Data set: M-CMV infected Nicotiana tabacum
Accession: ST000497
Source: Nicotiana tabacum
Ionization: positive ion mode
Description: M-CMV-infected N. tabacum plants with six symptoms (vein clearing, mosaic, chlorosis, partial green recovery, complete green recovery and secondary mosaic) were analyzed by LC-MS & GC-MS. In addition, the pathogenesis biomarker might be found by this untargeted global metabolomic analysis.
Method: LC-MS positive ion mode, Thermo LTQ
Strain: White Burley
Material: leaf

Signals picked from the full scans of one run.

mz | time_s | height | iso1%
642.0 | 353 | 2.8e4 | 65
765.5 | 353 | 2.0e4 | -
643.9 | 353 | 1.9e4 | -
362.3 | 353 | 1.5e4 | -
300.3 | 354 | 2.0e4 | -
857.8 | 354 | 1.9e4 | -
948.9 | 354 | 1.6e4 | -
853.6 | 354 | 3.4e4 | -
124.0 | 354 | 1.5e4 | -
740.5 | 354 | 1.4e4 | -
122.9 | 355 | 3.4e4 | -
786.7 | 355 | 2.2e4 | -
431.3 | 355 | 1.4e4 | 44
599.5 | 355 | 2.9e4 | -
768.2 | 355 | 1.6e4 | -
963.7 | 355 | 1.6e4 | 93
598.6 | 355 | 1.4e4 | -
568.6 | 356 | 6.7e4 | 49
599.3 | 356 | 5.1e4 | -
876.8 | 356 | 3.0e4 | -
915.8 | 356 | 2.4e4 | -
855.4 | 356 | 2.4e4 | -
892.4 | 356 | 2.3e4 | -
835.6 | 356 | 2.1e4 | -
949.7 | 356 | 2.0e4 | 64
810.7 | 356 | 1.6e4 | -
601.5 | 356 | 1.6e4 | -
689.6 | 356 | 1.4e4 | -
971.7 | 356 | 1.4e4 | -
190.1 | 356 | 1.4e4 | -
811.8 | 356 | 5.2e4 | -
812.7 | 356 | 4.7e4 | -
296.0 | 356 | 3.3e4 | -
638.4 | 356 | 3.0e4 | 63
805.8 | 356 | 2.7e4 | -
200.2 | 356 | 2.7e4 | -
968.0 | 356 | 2.4e4 | -
823.7 | 357 | 2.4e4 | -
885.1 | 357 | 2.1e4 | -
685.1 | 357 | 1.7e4 | -
